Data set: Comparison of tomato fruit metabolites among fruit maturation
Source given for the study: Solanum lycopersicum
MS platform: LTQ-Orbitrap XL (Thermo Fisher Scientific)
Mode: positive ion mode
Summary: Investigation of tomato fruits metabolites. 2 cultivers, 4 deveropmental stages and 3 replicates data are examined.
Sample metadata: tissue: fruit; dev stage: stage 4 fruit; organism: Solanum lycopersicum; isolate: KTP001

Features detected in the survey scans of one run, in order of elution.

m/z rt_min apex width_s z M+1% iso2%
660.250 19.30 4.0e4 9 - - -
487.123 19.33 1.8e5 11 1 24 -
505.134 19.33 6.7e4 11 - - -
227.164 19.33 4.3e4 20 - - -
492.244 19.36 6.5e4 14 - - -
462.227 19.39 3.9e5 12 1 19 4
595.166 19.39 1.7e5 11 1 37 -
327.070 19.39 5.7e4 28 - - -
342.134 19.39 4.3e4 11 - - -
499.123 19.45 1.8e5 11 1 26 -
235.175 19.45 5.1e4 25 - - -
537.124 19.48 6.0e5 12 1 25 5
516.237 19.48 7.0e4 32 1 17 -
327.067 19.48 6.7e4 9 - - -
578.318 19.48 4.1e4 19 - - -
199.304 19.51 6.8e4 28 - - -
465.139 19.51 5.8e4 12 - - -
578.170 19.51 4.2e4 16 - - -
303.086 19.51 4.1e4 12 - - -
466.228 19.57 1.7e5 12 1 28 -
199.306 19.57 6.1e4 9 - - -
449.202 19.57 5.9e4 12 1 25 -
327.074 19.57 5.3e4 12 - - -
431.191 19.60 8.4e4 12 1 25 -
201.149 19.60 4.1e4 14 - - -
368.191 19.69 1.8e5 14 1 18 -
273.170 19.72 3.0e5 12 1 19 -
325.092 19.72 2.5e5 11 1 17 -
507.150 19.72 2.3e5 11 1 23 -
435.222 19.72 1.8e5 11 1 26 -
255.159 19.72 1.3e5 16 1 18 -
163.039 19.72 1.1e5 11 - - -
237.148 19.72 9.9e4 12 - - -
524.176 19.72 7.7e4 11 1 21 -
567.171 19.75 1.1e5 11 1 29 -
282.218 19.75 5.5e4 12 - - -
273.076 19.75 4.8e4 11 - - -
225.112 19.75 4.7e4 12 - - -
171.149 19.78 4.0e5 137 - - -
592.224 19.78 7.6e4 12 - - -
